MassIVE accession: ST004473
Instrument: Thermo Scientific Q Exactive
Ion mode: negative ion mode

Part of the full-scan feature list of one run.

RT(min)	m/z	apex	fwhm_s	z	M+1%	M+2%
1.21	194.906	1.1e6	51	-	-	-
1.32	115.007	2.0e5	20	-	-	-
1.56	115.007	1.9e5	1	-	-	-
1.74	106.041	2.3e5	5	-	-	-
1.78	235.954	3.8e5	51	-	-	-
1.84	498.931	2.2e5	11	-	-	-
1.87	273.128	5.4e5	11	2	26	-
1.87	649.126	2.3e5	12	-	-	-
1.87	100.946	1.5e6	12	-	-	-
1.88	259.112	2.6e5	9	-	-	-
1.89	298.943	2.3e5	12	-	-	-
1.90	489.278	7.3e5	13	1	28	-
1.90	321.211	5.8e5	10	1	20	-
1.90	305.049	4.6e5	11	1	15	-
1.90	243.032	4.4e5	15	1	10	-
1.90	321.044	3.8e5	10	1	17	-
1.91	217.977	4.0e5	12	-	-	-
1.91	337.206	2.8e5	11	-	-	-
1.92	422.230	4.0e5	11	-	-	-
1.92	218.979	2.6e5	12	-	-	-
1.92	475.289	2.6e5	11	-	-	-
1.93	293.180	1.4e6	10	1	15	-
1.93	309.175	1.1e6	11	-	-	-
1.93	279.164	6.5e5	10	-	-	-
1.93	332.174	4.1e5	12	-	-	-
1.94	106.041	2.8e5	1	-	-	-
1.94	459.231	2.1e5	9	-	-	-
1.94	474.286	1.2e6	11	-	-	-
1.94	242.911	9.5e5	15	-	-	-
1.95	353.201	5.9e5	10	-	-	-
1.95	341.206	2.0e5	9	-	-	-
1.96	535.284	2.9e5	10	-	-	-
1.96	313.175	2.8e5	9	-	-	-
1.96	369.136	2.7e5	11	1	21	-
1.97	240.914	1.4e6	15	-	-	-
1.97	417.211	3.3e5	10	1	28	-
1.97	249.150	6.8e5	10	1	18	11
1.97	483.170	4.7e5	14	1	26	-
1.97	397.227	2.9e5	10	1	23	-
1.97	387.185	2.4e5	10	1	26	-
1.98	250.145	4.4e5	12	1	17	-
1.98	239.997	3.2e5	15	-	-	-
1.98	315.137	2.5e5	9	-	-	-
1.99	313.165	6.7e5	11	-	-	-
1.99	309.154	2.2e5	9	-	-	-
1.99	373.169	2.0e5	9	-	-	-
2.00	316.117	3.3e5	10	-	-	-
2.00	253.966	9.0e5	8	2	18	-
2.00	263.165	2.7e5	10	1	18	-
2.00	506.942	2.5e5	8	1	20	30
2.02	865.503	1.2e6	9	1	59	21
2.02	385.131	6.1e5	12	1	17	-
2.02	504.946	3.7e5	8	-	-	-
2.02	235.098	3.3e5	10	-	-	-
2.02	323.169	2.9e5	10	-	-	-
2.02	182.010	2.4e5	12	-	-	-
2.02	841.503	2.2e5	10	-	-	-
2.03	321.175	1.6e6	9	-	-	-
2.03	308.120	3.2e5	8	2	39	-
2.03	228.913	2.9e5	11	-	-	-
2.03	316.135	2.5e5	6	2	31	-
2.03	307.159	4.9e5	9	1	17	-
2.04	235.061	2.1e5	14	-	-	-
2.04	261.150	2.1e5	10	-	-	-
2.05	275.169	4.3e5	8	1	20	-
2.05	314.976	4.1e5	13	1	13	-
2.05	230.013	3.4e5	11	-	-	-
2.05	277.185	3.1e5	8	-	-	-
2.05	322.178	2.6e5	9	-	-	-
2.06	297.244	2.2e5	14	-	-	-
2.07	223.134	7.2e5	9	-	-	-
2.07	195.030	4.6e5	11	-	-	-
2.07	193.087	4.3e5	10	-	-	-
2.07	268.998	3.8e5	12	-	-	-
2.07	106.041	3.5e5	2	-	-	-
2.07	269.213	2.8e5	11	-	-	-
2.07	239.014	2.5e5	10	-	-	-
2.08	299.078	1.3e6	12	1	15	-
2.08	397.333	9.8e5	13	1	24	-
2.08	432.222	8.6e5	7	1	26	-
2.08	291.615	7.0e5	5	2	34	-
2.08	221.046	4.3e5	11	-	-	-
2.08	551.269	3.8e5	9	1	35	-
2.08	157.901	3.2e5	15	-	-	-
2.09	293.631	1.0e6	5	2	35	-
2.09	285.615	9.2e5	6	2	29	-
2.09	299.095	4.8e5	9	-	-	-
2.09	118.904	1.9e5	7	-	-	-
2.10	221.118	2.1e5	9	-	-	-
2.11	283.083	1.4e6	12	-	-	-
2.11	280.622	7.2e5	5	2	37	-
2.11	207.066	3.4e5	10	-	-	-
2.11	262.096	3.4e5	5	2	23	-
2.11	280.613	2.6e5	5	2	34	-
2.11	209.119	2.2e5	8	-	-	-
2.11	116.907	2.0e5	8	-	-	-
2.11	408.222	2.0e5	6	-	-	-
2.12	278.607	1.0e6	6	2	29	-
2.12	169.014	4.1e5	8	-	-	-
2.12	203.002	2.1e5	9	-	-	-
2.13	193.051	1.2e6	8	1	12	-
2.13	553.284	3.4e5	7	-	-	-
2.14	411.349	4.7e5	7	1	30	-
2.14	313.275	2.5e5	10	-	-	-
2.14	165.056	1.6e6	8	1	10	-
2.14	255.088	1.5e6	6	2	28	-
2.14	249.078	1.3e6	5	2	30	-
2.14	239.129	8.3e5	10	-	-	-
2.14	483.152	3.2e5	5	1	26	-
2.14	300.620	3.1e5	9	-	-	-
2.14	242.070	2.4e5	5	-	-	-
2.14	121.066	2.0e5	7	-	-	-
2.15	179.035	1.2e6	7	1	12	-
2.16	207.012	3.7e5	6	-	-	-
2.16	257.213	5.1e5	9	-	-	-
2.17	185.028	4.4e5	7	-	-	-
2.17	247.072	3.8e5	5	2	22	-
2.18	369.301	1.2e6	8	1	26	-
2.18	234.065	5.0e5	5	2	25	-
2.18	285.244	2.3e5	5	-	-	-
2.18	269.132	2.2e5	6	-	-	-
2.18	450.302	1.9e5	4	-	-	-
2.19	430.333	1.1e6	6	-	-	-
2.19	163.487	3.1e5	4	-	-	-
2.19	172.025	2.7e5	6	-	-	-
2.19	305.176	1.9e5	5	-	-	-
2.19	271.228	7.8e5	6	-	-	-
2.19	465.431	4.7e5	7	1	37	-
2.19	285.062	4.3e5	11	-	-	-
2.19	428.318	2.3e5	4	-	-	-
2.19	372.222	2.2e5	3	-	-	-
2.19	818.506	2.1e5	4	1	70	-
2.20	291.161	2.6e5	4	-	-	-
2.21	327.466	4.2e5	3	-	-	-
2.21	795.518	3.2e5	5	-	-	-
2.21	314.242	1.2e6	6	-	-	-
2.21	440.318	4.1e5	5	-	-	-
2.21	817.503	3.8e5	8	-	-	-
2.21	431.336	3.6e5	5	-	-	-
2.21	307.120	2.9e5	5	-	-	-
2.21	511.437	2.5e5	4	-	-	-
2.21	309.135	2.4e5	5	-	-	-
2.21	272.232	1.9e5	3	-	-	-
2.22	137.024	8.2e5	5	-	-	-
2.22	416.318	7.0e5	5	-	-	-
2.22	394.333	7.0e5	5	-	-	-
2.22	181.087	6.1e5	5	-	-	-
2.22	426.302	4.1e5	5	-	-	-
2.22	479.411	4.0e5	5	-	-	-
2.22	793.503	3.9e5	6	1	61	-
2.22	743.487	3.9e5	5	-	-	-
2.22	465.395	3.6e5	5	-	-	-
2.22	767.487	2.8e5	4	-	-	-
2.22	493.426	2.6e5	5	-	-	-
2.22	413.328	2.5e5	4	-	-	-
2.22	797.534	2.4e5	3	-	-	-
2.22	93.035	2.3e5	4	-	-	-
2.22	301.628	2.0e5	6	-	-	-
2.22	425.218	1.9e5	4	-	-	-
2.22	367.358	1.6e6	5	1	29	-
2.22	295.610	1.5e6	4	-	-	-
2.22	283.244	1.2e6	2	-	-	-
2.22	423.221	7.9e5	5	-	-	-
2.22	402.301	7.2e5	5	1	35	-
2.22	325.217	5.6e5	5	-	-	-
2.22	473.165	4.6e5	7	-	-	-
2.22	400.279	3.2e5	5	-	-	-
2.22	387.275	2.9e5	5	-	-	-
2.22	281.103	2.7e5	4	-	-	-
2.22	449.364	2.5e5	2	-	-	-
2.22	371.135	2.5e5	5	-	-	-
2.23	409.236	3.6e5	3	-	-	-
2.23	359.207	3.3e5	5	-	-	-
2.23	361.312	2.9e5	4	-	-	-
2.23	511.365	2.2e5	3	-	-	-
2.23	195.139	2.0e5	8	-	-	-
2.23	379.358	1.9e5	3	-	-	-
2.23	382.332	9.0e5	4	1	25	-
2.23	327.461	7.1e5	4	-	-	-
2.23	347.134	4.6e5	5	-	-	-
2.23	283.119	4.5e5	4	-	-	-
2.23	213.012	3.7e5	5	-	-	-
2.23	369.155	3.6e5	5	-	-	-
2.23	409.369	2.9e5	4	-	-	-
2.23	304.403	2.7e5	2	-	-	-
2.23	245.067	2.5e5	10	-	-	-
2.23	507.369	2.4e5	4	-	-	-
2.23	345.119	2.3e5	5	-	-	-
2.23	535.437	2.2e5	4	-	-	-
2.23	411.203	2.0e5	5	-	-	-
2.23	281.140	2.0e5	6	-	-	-
2.23	115.921	1.9e5	4	-	-	-
2.24	333.280	1.7e6	5	-	-	-
2.24	277.145	1.3e6	5	1	15	-
2.24	325.311	8.1e5	5	-	-	-
2.24	509.421	7.7e5	6	1	42	-
2.24	171.012	6.9e5	6	-	-	-
2.24	392.317	6.4e5	5	1	37	-
2.24	351.327	6.3e5	4	-	-	-
2.24	303.035	5.3e5	2	-	-	-
2.24	437.400	4.2e5	6	-	-	-
2.24	296.112	4.0e5	6	-	-	-
2.24	342.237	3.3e5	6	-	-	-
2.24	124.991	3.0e5	6	-	-	-
2.24	479.374	3.0e5	3	-	-	-
2.24	469.343	2.7e5	2	-	-	-
2.24	387.166	2.5e5	4	-	-	-
2.24	284.086	2.4e5	3	-	-	-
2.24	329.161	2.3e5	6	-	-	-
2.24	413.182	2.3e5	6	-	-	-
2.24	395.353	1.3e6	5	-	-	-
2.24	359.296	1.2e6	5	-	-	-
2.24	353.343	1.1e6	5	1	35	-
2.24	243.197	7.5e5	3	-	-	-
2.24	451.380	6.4e5	5	1	37	-
2.24	657.487	5.2e5	3	1	67	-
2.24	659.504	4.3e5	2	-	-	-
2.24	324.115	3.7e5	4	-	-	-
2.24	497.421	3.3e5	2	-	-	-
2.24	783.482	3.2e5	3	-	-	-
2.24	379.322	3.1e5	3	-	-	-
2.24	367.176	2.6e5	6	-	-	-
2.24	565.448	2.5e5	5	-	-	-
2.24	415.271	2.5e5	5	-	-	-
2.24	747.517	2.5e5	4	-	-	-
2.24	273.099	2.4e5	3	-	-	-
2.24	269.067	2.3e5	8	-	-	-
2.24	415.234	2.2e5	6	-	-	-
2.24	451.307	2.2e5	7	-	-	-
2.25	215.165	1.5e6	5	1	17	-
2.25	169.087	1.5e6	6	-	-	-
2.25	368.317	1.4e6	4	1	28	-
2.25	335.296	1.1e6	5	1	29	-
2.25	223.098	7.5e5	5	-	-	-
2.25	363.210	5.8e5	5	-	-	-
2.25	241.145	3.8e5	5	-	-	-
2.25	401.182	3.5e5	3	-	-	-
2.25	299.151	3.5e5	6	-	-	-
2.25	385.223	3.3e5	5	-	-	-
2.25	424.352	3.1e5	3	-	-	-
2.25	397.151	3.0e5	5	-	-	-
2.25	507.406	2.8e5	4	-	-	-
2.25	443.302	2.5e5	5	-	-	-
2.25	469.390	5.6e5	5	-	-	-
2.25	330.243	5.3e5	5	-	-	-
2.25	187.061	4.2e5	5	-	-	-
2.25	745.502	4.0e5	5	-	-	-
2.25	551.431	3.6e5	4	-	-	-
2.25	626.271	3.4e5	4	-	-	-
2.25	353.233	3.0e5	3	-	-	-
2.25	253.145	3.0e5	3	-	-	-
2.25	157.087	3.0e5	2	-	-	-
2.25	371.316	2.8e5	4	-	-	-
2.26	399.221	1.1e6	5	-	-	-
2.26	633.489	1.0e6	3	-	-	-
2.26	304.068	6.3e5	2	-	-	-
2.26	493.390	5.6e5	5	-	-	-
2.26	287.106	4.6e5	2	-	-	-
2.26	334.283	4.5e5	4	-	-	-
2.26	385.236	3.6e5	3	-	-	-
2.26	295.192	3.3e5	3	-	-	-
2.26	311.077	3.2e5	5	-	-	-
2.26	415.161	2.8e5	2	-	-	-
2.26	635.504	5.4e5	3	-	-	-
2.26	407.317	5.1e5	6	-	-	-
2.26	452.347	4.9e5	2	-	-	-
2.26	369.119	4.6e5	4	-	-	-
2.26	455.339	4.5e5	6	-	-	-
2.26	73.250	4.1e5	3	-	-	-
2.26	421.333	3.6e5	4	-	-	-
2.26	342.247	3.2e5	3	-	-	-
2.27	303.436	1.1e6	5	-	-	-
2.27	591.536	8.3e5	4	-	-	-
2.27	465.359	6.7e5	4	-	-	-
2.27	279.088	6.4e5	2	-	-	-
2.27	263.130	5.4e5	3	-	-	-
2.27	523.400	4.7e5	4	-	-	-
2.27	201.113	3.4e5	5	-	-	-
2.27	437.364	1.2e6	5	-	-	-
2.27	303.028	1.0e6	4	-	-	-
2.27	413.291	9.0e5	5	-	-	-
2.27	225.113	7.9e5	8	-	-	-
2.27	322.184	7.4e5	4	-	-	-
2.27	112.972	6.9e5	2	-	-	-
2.27	634.492	5.5e5	3	-	-	-
2.27	590.523	5.5e5	3	-	-	-
2.27	427.161	5.2e5	5	-	-	-
2.27	208.976	5.0e5	3	-	-	-
2.27	615.536	4.6e5	3	-	-	-
2.27	194.906	4.6e5	2	-	-	-
2.28	229.181	1.4e6	7	-	-	-
2.28	609.489	1.1e6	4	1	63	-
2.28	613.521	1.1e6	3	1	57	-
2.28	327.042	8.0e5	3	-	-	-
2.28	509.385	7.8e5	5	-	-	-
2.28	304.405	7.2e5	3	-	-	-
2.28	283.633	6.8e5	2	-	-	-
2.28	383.135	5.8e5	5	-	-	-
2.28	315.233	5.6e5	4	-	-	-
2.28	201.077	5.2e5	4	-	-	-
2.28	390.249	5.0e5	2	-	-	-
2.28	180.034	4.3e5	4	-	-	-
2.28	344.244	3.8e5	3	-	-	-
2.28	399.203	2.4e5	5	-	-	-
2.28	451.343	1.2e6	7	-	-	-
2.28	367.322	9.4e5	6	-	-	-
2.28	423.349	9.0e5	5	-	-	-
2.28	126.905	8.6e5	4	-	-	-
2.28	82.954	8.5e5	3	-	-	-
2.28	483.405	7.4e5	3	-	-	-
2.28	446.328	6.9e5	2	-	-	-
2.28	279.051	6.4e5	2	-	-	-
2.28	593.551	6.2e5	3	-	-	-
2.28	455.375	5.7e5	5	-	-	-
2.28	539.396	5.1e5	5	-	-	-
2.28	215.093	4.8e5	2	-	-	-
2.28	267.125	4.7e5	4	-	-	-
2.28	96.960	4.7e5	6	-	-	-
2.28	375.311	4.6e5	3	-	-	-
2.28	287.078	4.4e5	5	-	-	-
2.28	95.952	4.2e5	2	-	-	-
2.29	589.518	1.2e6	3	-	-	-
2.29	257.067	9.4e5	16	-	-	-
2.29	156.996	9.2e5	3	-	-	-
2.29	562.492	9.0e5	4	-	-	-
2.29	282.899	8.4e5	4	-	-	-
2.29	319.241	7.7e5	4	-	-	-
2.29	273.062	7.6e5	3	-	-	-
2.29	255.073	7.6e5	2	-	-	-
2.29	156.963	7.0e5	4	-	-	-
2.29	437.328	5.9e5	4	-	-	-
2.29	255.108	5.5e5	2	-	-	-
2.29	605.458	5.1e5	2	-	-	-
2.29	480.279	4.7e5	2	-	-	-
2.29	320.169	4.6e5	2	-	-	-
2.29	511.327	2.4e5	2	-	-	-
2.29	286.604	1.4e6	4	-	-	-
2.29	253.108	1.3e6	5	-	-	-
2.29	377.236	9.8e5	5	-	-	-
2.29	553.520	7.3e5	2	-	-	-
2.29	467.301	6.9e5	2	-	-	-
2.29	439.379	6.6e5	6	-	-	-
2.29	243.051	5.2e5	8	-	-	-
2.29	249.186	4.8e5	3	-	-	-
2.29	242.076	4.8e5	6	-	-	-
2.29	348.178	4.0e5	4	-	-	-
2.29	411.167	2.2e5	3	-	-	-
2.30	467.338	1.0e6	7	-	-	-
2.30	296.268	9.3e5	5	-	-	-
2.30	375.221	9.1e5	5	-	-	-
2.30	304.066	6.6e5	3	-	-	-
2.30	495.406	5.4e5	2	-	-	-
2.30	396.320	4.7e5	6	-	-	-
2.30	259.235	2.9e5	4	-	-	-
2.30	479.337	2.5e5	5	-	-	-
2.30	439.343	1.3e6	6	-	-	-
2.30	231.051	1.0e6	6	-	-	-
2.30	379.286	6.4e5	4	-	-	-
2.30	300.190	6.1e5	8	-	-	-
2.31	515.305	7.4e5	5	-	-	-
2.31	283.631	7.0e5	1	-	-	-
2.31	282.154	6.4e5	5	-	-	-
2.31	481.390	6.0e5	6	-	-	-
2.31	331.104	4.7e5	9	-	-	-
2.31	467.265	2.3e5	3	-	-	-
2.32	368.288	1.1e6	3	-	-	-
2.32	348.203	9.3e5	3	-	-	-
2.32	328.163	8.6e5	7	-	-	-
2.32	199.025	6.9e5	4	-	-	-
2.32	445.208	4.4e5	2	-	-	-
2.32	412.316	4.0e5	4	-	-	-
2.32	273.172	3.3e5	4	-	-	-
2.32	388.156	1.5e6	10	1	40	-
2.32	342.273	1.5e6	5	-	-	-
2.32	271.082	1.3e6	10	-	-	-
2.32	254.623	1.2e6	5	-	-	-
2.32	439.307	1.2e6	7	-	-	-
2.32	303.404	1.0e6	4	-	-	-
2.32	560.477	1.0e6	4	-	-	-
2.32	423.312	9.1e5	7	-	-	-
2.32	483.369	8.0e5	9	-	-	-
2.32	481.353	7.7e5	9	-	-	-
2.32	303.032	6.0e5	2	-	-	-
2.32	287.222	5.9e5	6	-	-	-
2.32	453.359	5.9e5	4	-	-	-
2.32	523.364	5.4e5	5	-	-	-
2.32	323.113	5.3e5	12	-	-	-
2.32	428.346	5.3e5	3	-	-	-
2.32	420.224	5.2e5	2	-	-	-
2.32	525.416	4.9e5	8	-	-	-
2.33	365.269	1.4e6	7	-	-	-
2.33	281.402	1.4e6	4	-	-	-
2.33	327.109	1.4e6	8	-	-	-
2.33	317.160	1.3e6	6	-	-	-
2.33	453.395	1.0e6	4	-	-	-
2.33	469.353	8.5e5	6	-	-	-
2.33	301.239	8.2e5	5	-	-	-
2.33	281.068	7.4e5	6	-	-	-
2.33	293.248	6.2e5	5	-	-	-
2.33	337.275	6.2e5	6	-	-	-
